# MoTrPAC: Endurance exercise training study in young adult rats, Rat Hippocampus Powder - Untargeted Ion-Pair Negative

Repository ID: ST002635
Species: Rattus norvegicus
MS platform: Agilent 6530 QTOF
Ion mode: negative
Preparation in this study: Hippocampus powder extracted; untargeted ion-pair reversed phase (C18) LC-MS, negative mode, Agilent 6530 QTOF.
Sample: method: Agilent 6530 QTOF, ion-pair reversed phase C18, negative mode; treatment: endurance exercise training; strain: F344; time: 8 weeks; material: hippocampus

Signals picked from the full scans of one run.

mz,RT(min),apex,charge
1002.004,10.00,1.0e3,-
918.997,10.01,1.5e3,1
1111.014,10.01,1.5e3,-
674.084,10.03,1.3e3,-
405.029,10.03,1.3e3,-
683.215,10.03,1.3e3,-
518.086,10.03,1.2e3,-
683.994,10.03,9.7e2,-
558.063,10.03,9.2e2,-
795.066,10.05,9.8e2,-
485.102,10.06,1.4e3,-
604.106,10.08,2.3e3,-
605.107,10.08,1.8e3,-
720.143,10.10,2.4e3,1
532.982,10.10,1.4e3,-
611.145,10.11,3.6e3,1
916.213,10.11,2.4e3,1
938.193,10.11,1.1e3,-
617.960,10.11,9.2e2,-
633.125,10.13,1.5e3,-
803.992,10.18,9.0e2,-
404.132,10.20,2.4e3,-
338.988,10.20,1.9e3,-
1040.962,10.20,1.6e3,-
1062.943,10.20,1.5e3,-
768.218,10.20,1.2e3,-
744.930,10.20,1.1e3,-
744.126,10.20,1.1e3,-
1084.924,10.20,1.0e3,-
1018.982,10.20,9.0e2,-
722.949,10.21,2.8e3,1
766.107,10.21,1.7e3,1
845.984,10.21,9.7e2,-
762.168,10.24,3.1e3,1
784.151,10.24,1.1e3,1
726.171,10.26,2.9e3,1
565.146,10.26,1.6e3,1
689.159,10.26,1.5e3,-
422.088,10.28,3.9e3,1
690.161,10.28,1.5e3,-
217.064,10.28,1.3e3,-
457.120,10.28,1.0e3,-
435.137,10.28,9.6e2,-
466.050,10.28,8.9e2,-
444.069,10.29,1.0e3,-
1071.216,10.31,3.6e3,1
909.378,10.31,2.5e3,1
1093.197,10.31,2.4e3,1
1115.179,10.31,9.4e2,-
811.225,10.33,1.2e3,-
890.286,10.33,9.3e2,1
705.149,10.34,1.2e3,-
732.164,10.34,1.0e3,-
683.166,10.36,3.7e3,-
774.076,10.36,1.9e3,-
734.159,10.36,1.7e3,-
432.027,10.36,1.0e3,-
846.089,10.36,9.6e2,-
796.052,10.36,9.1e2,-
388.061,10.38,3.6e3,-
752.094,10.38,3.4e3,1
711.109,10.38,2.6e3,1
717.084,10.38,2.5e3,-
572.218,10.38,2.1e3,-
410.043,10.38,2.0e3,-
643.079,10.38,2.0e3,-
1065.145,10.38,1.4e3,-
771.098,10.38,1.3e3,-
429.051,10.38,1.2e3,-
1138.221,10.38,1.2e3,-
748.155,10.38,1.1e3,-
347.110,10.38,8.9e2,-
758.092,10.38,8.8e2,-
1078.167,10.39,4.2e3,1
347.047,10.39,4.0e3,-
403.009,10.39,3.8e3,-
650.146,10.39,3.5e3,-
1056.186,10.39,3.2e3,1
963.193,10.39,2.9e3,1
749.115,10.39,2.7e3,1
832.061,10.39,2.5e3,1
637.124,10.39,2.4e3,-
665.062,10.39,2.4e3,-
1097.167,10.39,2.2e3,1
848.060,10.39,2.1e3,-
1043.155,10.39,1.8e3,-
798.340,10.39,1.5e3,1
1100.151,10.39,1.4e3,1
407.068,10.39,1.4e3,-
1174.134,10.39,1.3e3,1
853.162,10.39,1.2e3,-
937.217,10.39,1.2e3,-
1016.167,10.39,1.1e3,-
1146.393,10.39,9.7e2,-
806.368,10.39,9.3e2,-
96.009,10.41,4.2e3,-
667.108,10.41,3.6e3,1
289.068,10.41,3.5e3,1
949.210,10.41,3.1e3,1
730.113,10.41,3.0e3,1
146.046,10.41,3.0e3,-
128.036,10.41,2.9e3,-
1075.183,10.41,2.8e3,1
991.135,10.41,2.6e3,1
727.130,10.41,2.5e3,-
933.247,10.41,2.4e3,1
1158.134,10.41,1.8e3,1
976.217,10.41,1.8e3,-
226.036,10.41,1.8e3,-
1053.200,10.41,1.7e3,1
1188.443,10.41,1.7e3,1
68.161,10.41,1.6e3,-
689.087,10.41,1.6e3,-
401.058,10.41,1.2e3,-
862.369,10.41,1.2e3,1
68.412,10.41,1.0e3,-
1180.112,10.41,9.9e2,-
95.349,10.41,9.2e2,-
969.153,10.41,9.2e2,-
812.152,10.43,2.5e3,1
68.245,10.43,1.6e3,-
68.327,10.43,1.2e3,-
1171.208,10.43,1.2e3,-
998.199,10.43,1.2e3,-
1166.460,10.43,1.2e3,1
68.079,10.43,1.1e3,-
820.323,10.43,1.1e3,-
840.388,10.43,1.0e3,1
662.128,10.43,1.0e3,-
672.128,10.43,9.5e2,-
823.153,10.44,3.4e3,1
845.135,10.44,1.9e3,-
605.108,10.44,1.3e3,-
1013.174,10.46,2.2e3,1
1035.159,10.46,1.2e3,1
996.386,10.46,1.0e3,-
1136.191,10.48,3.9e3,1
935.154,10.48,1.1e3,-
587.097,10.49,3.2e3,-
1158.173,10.49,2.1e3,-
237.007,10.49,2.1e3,-
1180.155,10.49,1.4e3,1
743.025,10.49,9.0e2,-
693.191,10.51,3.3e3,1
695.281,10.51,2.4e3,1
671.206,10.51,2.0e3,-
1172.164,10.51,1.1e3,-
1194.139,10.51,9.4e2,-
709.090,10.53,2.4e3,-
191.020,10.53,2.0e3,-
445.059,10.54,4.0e3,1
61.989,10.54,3.6e3,-
795.261,10.54,3.3e3,1
830.190,10.54,2.6e3,1
1081.383,10.54,1.8e3,1
892.122,10.54,1.7e3,-
937.148,10.54,1.6e3,1
512.114,10.54,1.4e3,-
515.091,10.54,1.4e3,-
569.027,10.56,3.5e3,-
991.088,10.56,3.0e3,1
509.142,10.56,2.7e3,1
798.235,10.56,1.7e3,-
591.143,10.56,1.7e3,-
874.150,10.56,1.6e3,1
914.101,10.56,1.4e3,-
731.073,10.56,1.1e3,-
877.262,10.56,1.0e3,1
896.121,10.56,9.0e2,-
883.214,10.56,8.9e2,-
854.126,10.58,2.0e3,-
654.005,10.58,1.8e3,-
738.981,10.58,1.3e3,-
600.069,10.58,1.2e3,-
506.027,10.58,1.1e3,-
936.084,10.59,1.1e3,-
760.962,10.59,1.0e3,-
850.109,10.61,1.6e3,-
1033.986,10.61,1.0e3,-
893.123,10.61,9.3e2,-
622.990,10.63,3.5e3,1
685.988,10.63,1.5e3,-
864.127,10.63,9.7e2,-
708.123,10.64,2.3e3,1
521.983,10.64,2.2e3,-
707.969,10.64,1.7e3,-
877.923,10.64,1.7e3,-
792.945,10.64,1.3e3,-
645.011,10.64,1.1e3,-
876.064,10.64,1.0e3,-
686.035,10.66,1.3e3,-
793.102,10.66,1.1e3,1
854.081,10.68,2.1e3,1
665.155,10.69,4.0e3,1
910.116,10.69,9.4e2,-
976.088,10.69,9.4e2,-
482.961,10.69,9.2e2,-
1035.173,10.71,4.3e3,1
891.109,10.71,2.8e3,-
1057.154,10.71,2.4e3,1
